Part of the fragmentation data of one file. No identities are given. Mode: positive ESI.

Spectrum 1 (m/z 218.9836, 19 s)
190.9884:6 200.9731:17 218.9838:100

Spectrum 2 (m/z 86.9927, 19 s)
68.9822:45 86.9927:100

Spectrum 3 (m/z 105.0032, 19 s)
68.9822:36 86.9927:100 87.9935:2 105.0033:97

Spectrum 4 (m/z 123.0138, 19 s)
68.9822:27 79.0543:67 86.9927:81 105.0033:100

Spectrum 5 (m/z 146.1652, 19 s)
130.0862:16 146.1652:100

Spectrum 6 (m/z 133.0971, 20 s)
129.1022:7 133.0971:100

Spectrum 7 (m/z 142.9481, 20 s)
124.9375:25 142.9483:100

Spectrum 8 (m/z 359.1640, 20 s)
359.1641:100

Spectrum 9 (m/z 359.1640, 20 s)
191.0423:24 191.0766:100 214.0060:3 359.1677:53

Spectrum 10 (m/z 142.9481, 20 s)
90.9766:89 142.9481:100

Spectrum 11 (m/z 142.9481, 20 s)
124.9375:25 142.9482:100

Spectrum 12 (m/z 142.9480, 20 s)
124.9375:51 142.9482:100

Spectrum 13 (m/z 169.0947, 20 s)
158.9721:13 169.0947:100

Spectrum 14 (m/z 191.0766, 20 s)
191.0423:24 191.0766:100

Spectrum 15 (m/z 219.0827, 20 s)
62.9818:10 82.9448:5 86.9929:6 159.0504:31 177.0610:18 219.0828:100

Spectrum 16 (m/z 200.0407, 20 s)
62.9818:9 200.0407:100

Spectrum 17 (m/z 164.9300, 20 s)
90.9766:61 142.9481:47 158.9641:29 164.9300:100

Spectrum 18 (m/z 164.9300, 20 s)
62.9818:7 118.0792:2 164.9309:100

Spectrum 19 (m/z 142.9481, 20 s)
124.9376:25 142.9483:100

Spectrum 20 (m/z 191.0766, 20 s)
191.0434:14 191.0767:100

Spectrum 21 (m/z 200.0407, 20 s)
62.9817:9 200.0406:100

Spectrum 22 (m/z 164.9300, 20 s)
62.9817:8 118.0791:2 164.9308:100

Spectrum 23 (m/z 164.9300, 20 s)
62.9817:47 118.0792:5 164.9308:100

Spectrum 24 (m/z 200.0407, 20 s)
90.9766:62 142.9481:47 158.9641:33 164.9300:100 169.0947:66 170.0980:3 177.0611:7 178.0586:71 179.0619:4 191.0766:73 192.0799:5 197.1009:81 198.1042:5 200.0407:39

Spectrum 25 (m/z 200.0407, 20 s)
62.9817:16 117.9874:4 200.0407:100

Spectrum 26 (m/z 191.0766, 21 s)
191.0405:5 191.0768:100

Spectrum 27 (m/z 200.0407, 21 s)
62.9817:6 200.0407:100

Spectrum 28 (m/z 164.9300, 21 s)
62.9817:48 118.0788:3 164.9309:100

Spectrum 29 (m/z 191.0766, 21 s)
90.9766:22 142.9481:25 158.9641:11 164.9300:48 169.0947:100 170.0980:6 191.0766:71

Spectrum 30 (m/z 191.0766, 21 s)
191.0407:7 191.0767:100

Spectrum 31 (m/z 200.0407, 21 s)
62.9817:3 200.0406:100

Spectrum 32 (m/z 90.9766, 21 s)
44.0495:6 45.0528:8 90.9766:100

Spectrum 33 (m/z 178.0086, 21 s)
178.0086:100

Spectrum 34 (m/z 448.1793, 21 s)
158.9641:30 177.0610:8 178.0587:54 179.0620:3 200.0407:30 201.0440:3 226.9514:100 227.9548:3 448.1793:39

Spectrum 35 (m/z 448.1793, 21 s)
86.0963:3 104.1069:18 198.9742:8 221.0185:34 280.0919:100 302.0740:4 448.1809:41

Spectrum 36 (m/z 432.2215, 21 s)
104.1070:42 258.1102:100 333.9651:4 386.8097:3 432.2220:13

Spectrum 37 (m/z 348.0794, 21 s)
86.0964:3 104.1069:17 198.9742:5 221.0185:29 280.0919:100 302.0745:3 348.0784:5

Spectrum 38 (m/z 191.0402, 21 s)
62.9817:10 173.0298:8 174.0142:4 191.0409:100

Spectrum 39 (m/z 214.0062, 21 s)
158.0272:1 214.0064:100

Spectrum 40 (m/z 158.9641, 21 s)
90.9766:100 158.9641:56

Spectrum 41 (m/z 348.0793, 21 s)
178.0086:1 200.0407:1 202.0777:100 203.0526:8 203.0810:12 206.0553:1 209.0727:1 226.9514:6 348.0793:8

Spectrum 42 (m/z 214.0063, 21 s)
158.0269:1 214.0064:100

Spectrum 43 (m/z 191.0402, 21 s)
191.0402:100

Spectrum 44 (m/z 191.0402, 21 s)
62.9815:3 173.0297:5 174.0141:3 174.9994:1 191.0416:100

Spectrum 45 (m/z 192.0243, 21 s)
62.9817:39 174.0139:31 174.9979:21 192.0242:100

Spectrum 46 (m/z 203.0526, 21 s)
112.1122:10 129.1387:6 203.0529:100

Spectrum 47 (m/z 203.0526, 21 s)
70.0656:52 102.0915:67 103.0948:54 203.0542:100

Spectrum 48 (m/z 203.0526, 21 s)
53.8945:38 70.0652:56 87.0777:45 203.0533:100

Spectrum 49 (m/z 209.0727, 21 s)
209.0728:100 209.1142:2

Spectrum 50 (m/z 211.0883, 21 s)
211.0879:100

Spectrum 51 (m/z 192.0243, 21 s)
62.9817:13 147.0032:2 174.0139:17 174.9978:11 192.0244:100
